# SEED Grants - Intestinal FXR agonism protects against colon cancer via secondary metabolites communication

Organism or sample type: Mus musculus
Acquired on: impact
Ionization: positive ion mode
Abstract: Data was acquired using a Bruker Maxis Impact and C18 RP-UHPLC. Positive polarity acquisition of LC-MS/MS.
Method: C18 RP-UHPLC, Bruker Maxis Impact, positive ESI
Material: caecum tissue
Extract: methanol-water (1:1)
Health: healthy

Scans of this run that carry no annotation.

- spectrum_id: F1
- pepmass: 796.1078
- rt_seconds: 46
623.0278, 8; 622.0335, 65; 621.9611, 3; 478.0015, 3; 364.0525, 3; 274.0800, 3
188.0699, 5; 176.0869, 10; 175.0866, 100; 158.0600, 42; 157.0751, 68; 130.0661, 10
119.0741, 3; 118.0644, 30

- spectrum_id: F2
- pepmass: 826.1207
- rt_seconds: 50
624.0330, 2; 623.0333, 14; 622.0294, 100; 540.0077, 2; 205.0980, 8; 189.0734, 3
188.0709, 35; 159.0914, 1; 146.0600, 2

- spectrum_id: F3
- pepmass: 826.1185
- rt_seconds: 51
624.0386, 2; 623.0323, 14; 622.0293, 100; 540.0061, 2; 206.1022, 1; 205.0979, 9
189.0748, 3; 188.0702, 33; 146.0609, 2

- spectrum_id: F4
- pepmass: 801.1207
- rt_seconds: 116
645.0092, 22; 644.0107, 100; 611.9302, 6; 603.0931, 9; 520.9554, 8; 482.1512, 8
480.1198, 7; 443.1891, 8; 405.9265, 6; 307.0679, 6; 181.1019, 17; 180.1014, 34
180.0768, 8; 170.9508, 8

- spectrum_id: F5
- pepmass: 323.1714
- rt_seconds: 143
228.1439, 7; 208.1402, 7; 192.1044, 53; 191.9957, 6; 189.0980, 7; 186.0882, 20
182.0917, 20; 165.1103, 17; 164.1070, 100; 146.1001, 6; 136.0823, 13; 132.0792, 18
101.0579, 7; 79.0523, 8

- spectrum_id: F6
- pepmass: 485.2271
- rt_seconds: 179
440.2293, 13; 439.2208, 30; 424.2330, 24; 423.2260, 100; 408.2035, 23; 363.2096, 30
351.1929, 16; 350.1992, 28; 298.1399, 17; 296.1630, 29; 295.1614, 25; 182.1170, 23
181.1029, 14; 180.1006, 59

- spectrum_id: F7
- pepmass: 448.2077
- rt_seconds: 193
448.2096, 26; 325.1356, 9; 324.1315, 100; 323.1205, 10; 307.1272, 10; 306.1191, 23
305.1121, 9; 280.1372, 8; 279.1326, 27; 277.1140, 9; 261.1225, 25; 243.1120, 17
215.1160, 11; 193.0974, 52

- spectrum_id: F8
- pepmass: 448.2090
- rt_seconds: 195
448.2129, 21; 325.1355, 15; 324.1321, 100; 323.1222, 19; 306.1205, 22; 280.1385, 15
279.1319, 28; 261.1217, 15; 243.1095, 11; 205.0952, 11; 193.0977, 38; 175.0868, 9
166.0843, 16; 148.0761, 13

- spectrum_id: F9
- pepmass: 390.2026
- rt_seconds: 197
267.1427, 9; 266.1261, 100; 265.1178, 41; 247.1154, 10; 221.1281, 92; 219.1123, 19
203.1172, 13; 193.0967, 100; 179.0986, 9; 175.1227, 13; 175.0875, 21; 166.0847, 25
147.0913, 13; 132.0826, 16

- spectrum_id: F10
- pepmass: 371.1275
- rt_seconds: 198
273.1565, 4; 247.1072, 4; 228.0323, 17; 222.9789, 4; 216.0513, 5; 183.1802, 4
167.0884, 16; 166.0869, 100; 149.0809, 5; 148.0757, 45; 124.0721, 4; 109.0880, 3
106.0679, 4; 96.0852, 4

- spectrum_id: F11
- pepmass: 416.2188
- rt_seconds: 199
416.2209, 21; 335.1433, 17; 296.1734, 9; 293.1433, 25; 292.1414, 100; 274.1275, 20
273.1231, 35; 248.1526, 57; 247.1420, 61; 231.1161, 10; 227.1181, 14; 212.0648, 10
210.1084, 17; 180.1006, 11

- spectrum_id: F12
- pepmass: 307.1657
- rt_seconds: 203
166.0856, 8; 165.0744, 12; 164.0706, 85; 152.0692, 9; 148.0739, 5; 140.0679, 5
138.0911, 66; 137.0755, 12; 136.0750, 100; 126.0911, 5; 124.0735, 6; 123.0697, 6
122.0582, 4; 82.0658, 3

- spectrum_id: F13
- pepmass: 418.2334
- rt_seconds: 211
418.2314, 13; 295.1594, 13; 294.1567, 100; 293.1502, 21; 250.1619, 10; 249.1592, 33
247.1431, 9; 205.0979, 12; 194.0987, 9; 193.0972, 56; 180.1011, 9; 175.0855, 6
166.0865, 11; 147.0910, 6

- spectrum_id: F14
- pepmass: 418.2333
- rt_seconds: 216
418.2336, 22; 295.1623, 12; 294.1574, 100; 293.1510, 20; 276.1463, 11; 250.1685, 9
249.1585, 48; 247.1481, 10; 222.0692, 7; 205.0988, 19; 194.0998, 14; 193.0969, 56
180.1001, 21; 175.0860, 8

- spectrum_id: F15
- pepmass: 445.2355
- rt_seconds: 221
445.2321, 13; 353.2520, 4; 337.2493, 4; 268.1768, 8; 267.1693, 56; 258.1420, 4
253.1505, 3; 251.1480, 20; 250.1438, 100; 213.1548, 3; 179.0704, 18; 158.0602, 4
138.0629, 11; 137.0595, 55

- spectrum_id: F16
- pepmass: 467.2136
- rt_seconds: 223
467.2164, 100; 406.1417, 10; 378.1005, 10; 342.1380, 9; 304.1469, 10; 303.1365, 16
302.1597, 9; 299.1593, 8; 286.1266, 18; 244.1187, 23; 182.1046, 10; 153.0898, 11
128.0490, 8; 110.0762, 9

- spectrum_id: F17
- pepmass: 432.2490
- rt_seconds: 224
432.2480, 40; 319.1662, 9; 309.1782, 27; 308.1715, 100; 307.1640, 27; 301.1546, 10
290.1635, 11; 263.1758, 42; 251.0992, 9; 205.0986, 15; 193.0978, 46; 180.1006, 12
166.0853, 14; 108.0883, 9

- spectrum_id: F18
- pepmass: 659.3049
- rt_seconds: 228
506.2349, 4; 411.1858, 4; 399.1817, 4; 393.1724, 5; 372.2301, 4; 349.1976, 4
342.1554, 15; 341.1461, 100; 317.1492, 4; 316.1321, 4; 313.1530, 6; 303.1332, 7
217.0694, 13; 199.1818, 5

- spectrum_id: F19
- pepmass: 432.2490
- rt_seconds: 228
432.2504, 15; 309.1753, 25; 308.1737, 100; 307.1637, 20; 289.1494, 5; 264.1783, 9
263.1766, 40; 262.1651, 5; 261.1584, 6; 205.0982, 14; 194.0940, 7; 193.0975, 45
180.0999, 7; 175.0849, 8

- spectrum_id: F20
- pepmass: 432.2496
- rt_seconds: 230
432.2510, 17; 344.1735, 7; 309.1839, 9; 308.1724, 100; 307.1641, 23; 264.1854, 6
263.1735, 59; 261.1584, 16; 207.1207, 6; 205.0972, 19; 193.0982, 35; 181.1022, 7
166.0877, 20; 162.0902, 9

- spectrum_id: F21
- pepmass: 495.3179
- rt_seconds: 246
493.2034, 9; 359.1968, 10; 355.2618, 13; 349.2152, 10; 344.1668, 11; 299.1469, 12
285.2168, 12; 259.1566, 12; 242.1555, 10; 213.1246, 100; 184.0741, 30; 173.1312, 16
156.1342, 9; 156.0798, 11

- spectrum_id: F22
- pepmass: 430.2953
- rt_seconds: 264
411.2162, 77; 386.2177, 40; 369.2220, 37; 357.2702, 66; 356.2635, 100; 355.2639, 97
289.1532, 67; 229.1334, 34; 214.1685, 46; 209.1282, 35; 199.1471, 52; 185.1302, 56
162.1354, 38; 159.1151, 35

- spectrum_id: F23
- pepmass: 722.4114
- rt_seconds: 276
722.4130, 100; 720.3951, 13; 680.4416, 11; 598.3306, 9; 593.3290, 16; 481.3158, 24
344.1708, 19; 293.1857, 12; 291.1687, 17; 284.1694, 14; 275.1758, 14; 273.1612, 14
186.1186, 10; 120.0823, 13

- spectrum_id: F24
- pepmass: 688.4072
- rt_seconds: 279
688.4031, 100; 621.3884, 18; 621.3568, 17; 619.3438, 26; 564.3235, 18; 563.3212, 18
495.2704, 26; 399.2468, 12; 398.2435, 14; 372.2285, 12; 370.2102, 14; 247.1434, 15
246.1358, 13; 110.0723, 12

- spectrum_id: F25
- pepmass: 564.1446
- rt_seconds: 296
564.1463, 100; 562.3614, 3; 562.1431, 3; 545.2972, 2; 507.1295, 5; 506.1322, 16
505.1312, 59; 503.1289, 3; 446.1113, 4; 414.3040, 3; 413.2979, 4; 375.2192, 3
140.0694, 3; 81.0722, 3

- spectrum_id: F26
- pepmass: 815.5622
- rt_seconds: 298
392.2861, 3; 391.2831, 20; 389.2684, 4; 374.2764, 12; 373.2732, 68; 371.2561, 4
356.2665, 18; 355.2624, 100; 353.2471, 5; 343.2616, 3; 338.2549, 2; 337.2517, 14
319.2437, 2; 159.1161, 6

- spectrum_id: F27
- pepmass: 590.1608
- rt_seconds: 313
590.1608, 100; 588.1678, 6; 575.1298, 1; 572.1426, 1; 533.1526, 2; 532.1498, 16
531.1473, 52; 530.1519, 1; 529.1564, 4; 518.1357, 1; 473.1367, 1; 472.1310, 4

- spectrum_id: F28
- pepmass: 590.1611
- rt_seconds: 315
590.1603, 100; 588.1631, 5; 572.1571, 1; 534.1674, 1; 533.1500, 4; 532.1507, 18
531.1476, 52; 530.1591, 1; 529.1506, 3; 517.1312, 2; 473.1360, 1; 472.1349, 3
409.1601, 1

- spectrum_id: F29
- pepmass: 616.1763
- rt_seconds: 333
616.1761, 100; 614.1837, 6; 598.1634, 1; 559.1688, 3; 558.1663, 14; 557.1636, 44
556.1667, 1; 555.1686, 3; 543.1451, 1; 499.1500, 1; 498.1477, 2

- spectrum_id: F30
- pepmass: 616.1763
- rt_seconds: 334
616.1761, 100; 614.1804, 6; 559.1692, 3; 558.1664, 17; 557.1630, 50; 556.1733, 1
555.1694, 3; 544.1550, 1; 543.1503, 1; 499.1581, 1; 498.1476, 3

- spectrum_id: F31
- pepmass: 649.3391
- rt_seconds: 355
649.3434, 30; 562.2855, 9; 489.1613, 6; 421.1266, 9; 367.1528, 6; 337.1033, 30
336.2277, 25; 335.2172, 100; 275.1521, 10; 227.0710, 6; 201.0312, 8; 179.0812, 7
86.0989, 7; 84.0817, 6

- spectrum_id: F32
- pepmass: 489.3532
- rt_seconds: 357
489.3514, 20; 447.2113, 28; 433.1968, 23; 431.1966, 42; 430.2082, 21; 429.2062, 100
427.1959, 20; 415.2015, 20; 413.1905, 24; 412.2017, 38; 411.1942, 59; 409.1835, 36
373.1755, 18; 321.2518, 16

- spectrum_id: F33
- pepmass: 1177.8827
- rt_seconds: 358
787.5977, 2; 786.5943, 6; 785.5906, 13; 768.5841, 1; 767.5803, 3; 393.2988, 2
376.2919, 4; 375.2886, 16; 359.2849, 3; 358.2815, 26; 357.2781, 100; 340.2710, 2
339.2680, 6; 321.2573, 1

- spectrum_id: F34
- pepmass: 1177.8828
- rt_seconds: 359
786.5938, 3; 785.5901, 7; 767.5781, 1; 393.2979, 2; 376.2938, 3; 375.2895, 13
373.2744, 1; 359.2851, 4; 358.2819, 27; 357.2783, 100; 355.2605, 1; 340.2710, 1
339.2685, 7; 243.2117, 1

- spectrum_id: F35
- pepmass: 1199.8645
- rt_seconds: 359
808.5762, 6; 807.5713, 10; 758.4009, 3; 434.2947, 8; 433.2902, 16; 419.1875, 5
417.2893, 4; 416.2847, 25; 416.2213, 3; 415.2798, 100; 414.2700, 10; 413.2671, 25
204.0883, 3; 167.0891, 3

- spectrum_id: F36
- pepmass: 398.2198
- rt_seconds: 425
355.1926, 71; 337.1817, 52; 335.1591, 32; 215.0551, 43; 213.0427, 29; 203.0195, 66
199.0268, 59; 195.0680, 30; 191.0015, 30; 189.0060, 100; 185.0112, 57; 174.9904, 54
170.9954, 35; 153.0199, 28

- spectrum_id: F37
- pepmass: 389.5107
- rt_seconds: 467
387.2332, 12; 206.0028, 8; 190.9962, 16; 189.0136, 9; 172.9918, 11; 166.0880, 31
148.9911, 13; 142.9795, 11; 140.9901, 10; 135.9696, 9; 121.0825, 13; 120.0810, 100
118.9785, 9; 107.0878, 11

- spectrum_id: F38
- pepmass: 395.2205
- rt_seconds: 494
313.1678, 24; 203.0210, 36; 189.0052, 76; 185.0089, 16; 177.0026, 39; 174.9897, 100
173.0081, 19; 170.9954, 29; 161.0102, 18; 158.9954, 23; 157.0165, 18; 148.9610, 17
145.0167, 20; 116.9713, 24

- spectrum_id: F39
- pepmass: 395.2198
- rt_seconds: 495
209.0827, 15; 201.0247, 16; 190.9979, 16; 189.0063, 75; 185.0082, 17; 177.0020, 34
174.9903, 100; 173.0118, 27; 170.9968, 22; 158.9934, 14; 157.0159, 16; 149.0088, 14
148.9632, 24; 145.0169, 19

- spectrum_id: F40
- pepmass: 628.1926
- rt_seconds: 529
359.0284, 32; 357.0642, 13; 356.0724, 22; 355.0699, 100; 300.0626, 17; 299.0640, 40
285.0091, 48; 281.0475, 12; 268.9850, 12; 226.0422, 17; 225.0564, 18; 224.0632, 19
223.0641, 31; 167.0521, 20

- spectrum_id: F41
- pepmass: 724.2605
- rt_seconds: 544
702.2491, 3; 686.2360, 9; 685.4008, 2; 685.2319, 42; 684.2346, 34; 683.2318, 100
669.1957, 5; 667.2013, 3; 629.1618, 2; 303.1290, 2; 302.9842, 2; 252.9754, 2
241.1978, 3; 101.0685, 2

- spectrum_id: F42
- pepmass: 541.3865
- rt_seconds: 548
541.3874, 100; 373.2792, 5; 276.1718, 15; 249.1450, 5; 248.1385, 14; 219.1328, 6
177.0888, 40; 163.0742, 11; 149.1294, 5; 147.1162, 6; 133.1019, 6; 123.0424, 5
119.0441, 4; 88.0788, 4

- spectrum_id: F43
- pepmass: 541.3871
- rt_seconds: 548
541.3859, 100; 539.3923, 9; 316.2508, 8; 308.1561, 7; 276.1680, 32; 248.1355, 14
245.1404, 10; 206.0848, 7; 205.1149, 6; 189.1250, 8; 177.0884, 59; 163.0724, 7
157.1064, 6; 123.1157, 6

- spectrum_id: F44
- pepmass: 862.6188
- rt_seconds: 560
845.6285, 10; 844.6038, 11; 696.5214, 5; 521.5078, 22; 520.5076, 60; 504.5074, 6
490.4962, 10; 291.1716, 4; 284.8123, 9; 283.2777, 7; 282.2782, 21; 265.2729, 22
264.2688, 100; 252.2697, 10

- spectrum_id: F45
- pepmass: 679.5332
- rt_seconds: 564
540.5239, 13; 539.5214, 24; 538.5188, 100; 520.5035, 11; 509.3174, 4; 326.3060, 18
266.1616, 8; 254.2525, 6; 190.9014, 6; 189.1098, 4; 187.1551, 5; 178.8826, 4
149.1324, 5; 133.1011, 5

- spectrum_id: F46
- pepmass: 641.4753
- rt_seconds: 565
641.4791, 100; 639.4578, 22; 348.2241, 8; 346.2094, 11; 333.2038, 8; 331.2193, 13
305.1826, 9; 291.1558, 19; 279.1898, 8; 209.1170, 8; 191.1226, 7; 177.1672, 8
164.0839, 8; 109.1055, 8

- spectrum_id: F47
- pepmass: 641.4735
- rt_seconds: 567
641.4738, 100; 639.4503, 14; 348.2243, 8; 332.2251, 6; 331.2265, 10; 277.1418, 17
275.2156, 5; 249.1480, 7; 209.1062, 7; 203.1240, 7; 191.1033, 6; 143.0627, 6
140.0679, 7; 137.0931, 5

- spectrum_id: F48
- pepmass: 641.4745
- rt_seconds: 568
641.4741, 100; 639.4590, 42; 356.9893, 6; 348.2219, 10; 346.2094, 6; 345.2360, 6
291.1667, 8; 283.2553, 7; 248.1756, 6; 247.1151, 6; 231.1413, 6; 202.1685, 6
167.0869, 6; 121.1006, 6

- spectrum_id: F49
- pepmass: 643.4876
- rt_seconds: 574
643.4886, 87; 641.4761, 100; 640.4602, 6; 623.6151, 6; 481.3722, 6; 347.2195, 6
346.2117, 9; 340.2395, 6; 283.2947, 5; 283.2644, 9; 249.1457, 11; 235.1282, 7
184.8924, 6; 180.0970, 6

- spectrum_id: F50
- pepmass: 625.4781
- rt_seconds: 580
625.4814, 5; 623.4563, 3; 623.0292, 51; 622.0297, 100; 558.0182, 6; 541.0074, 5
540.0081, 15; 477.9859, 5; 475.9880, 4; 455.9851, 3; 393.9697, 4; 351.9624, 3
330.2123, 3; 329.2083, 4

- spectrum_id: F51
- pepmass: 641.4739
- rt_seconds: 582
641.4756, 100; 639.4576, 21; 622.6121, 10; 352.2628, 10; 347.2335, 11; 346.2111, 26
307.2638, 10; 264.2668, 14; 261.2209, 14; 257.0638, 10; 245.2269, 10; 245.1503, 12
173.1285, 9; 137.1272, 9

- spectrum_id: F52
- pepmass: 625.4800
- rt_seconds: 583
625.4777, 15; 623.4626, 12; 623.0302, 46; 622.0255, 100; 558.0167, 4; 541.0128, 3
540.0070, 21; 477.9868, 5; 455.9843, 6; 415.9679, 4; 413.9722, 3; 393.9693, 4
332.2287, 6; 289.9443, 3

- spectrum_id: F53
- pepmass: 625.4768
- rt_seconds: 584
625.4772, 26; 623.4597, 6; 623.0294, 54; 622.0295, 100; 558.0084, 5; 541.0114, 5
540.0056, 14; 477.9969, 8; 476.9966, 4; 475.9941, 4; 455.9836, 3; 393.9733, 6
332.2337, 4; 245.9392, 3

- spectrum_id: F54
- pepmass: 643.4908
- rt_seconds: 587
643.4884, 100; 641.4702, 29; 641.4056, 7; 640.4545, 7; 475.2256, 8; 381.2800, 8
294.2475, 11; 283.2772, 7; 266.2441, 8; 237.2207, 14; 225.1667, 8; 145.1027, 7
109.0656, 8; 107.0842, 9

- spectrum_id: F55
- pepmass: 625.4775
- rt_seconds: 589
625.4796, 39; 623.4607, 23; 623.0296, 57; 622.0293, 100; 558.0141, 3; 540.0057, 11
477.9883, 11; 475.9870, 5; 455.9800, 4; 413.9790, 3; 332.2302, 4; 331.2194, 3
330.2133, 14; 245.1501, 5

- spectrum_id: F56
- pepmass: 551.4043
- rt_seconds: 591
549.3971, 7; 409.1987, 8; 317.2448, 21; 316.2388, 15; 259.1542, 11; 258.1577, 100
244.1389, 9; 243.1362, 10; 201.0858, 12; 191.1064, 26; 176.0643, 8; 173.0936, 99
124.0853, 6; 95.0808, 6

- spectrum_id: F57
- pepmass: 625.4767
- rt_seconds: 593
625.4794, 60; 623.4609, 41; 623.0306, 51; 622.0270, 100; 558.0139, 4; 540.0038, 15
477.9897, 6; 413.9770, 5; 393.9653, 3; 332.2293, 12; 331.2203, 8; 330.2157, 30
273.1458, 4; 261.1486, 4

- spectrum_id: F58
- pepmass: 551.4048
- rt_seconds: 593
551.4053, 35; 348.2294, 16; 317.2438, 14; 316.2372, 29; 277.1396, 11; 260.1703, 7
259.1608, 30; 258.1587, 100; 243.1345, 25; 203.1033, 7; 201.0874, 12; 191.1059, 19
174.0944, 7; 173.0940, 58

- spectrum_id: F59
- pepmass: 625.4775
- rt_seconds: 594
625.4780, 67; 623.4645, 32; 623.0324, 47; 622.0273, 100; 541.0005, 6; 540.0055, 11
477.9870, 6; 475.9941, 5; 332.2283, 7; 331.2256, 5; 330.2155, 17; 287.1596, 5
269.9359, 5; 261.1464, 6

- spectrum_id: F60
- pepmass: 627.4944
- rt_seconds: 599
627.4955, 100; 625.4783, 69; 624.4627, 6; 366.2331, 7; 364.2157, 5; 334.2520, 6
333.2327, 6; 332.2322, 15; 331.2251, 6; 277.1755, 4; 249.1427, 4; 233.1488, 8
220.1379, 4; 219.1332, 6
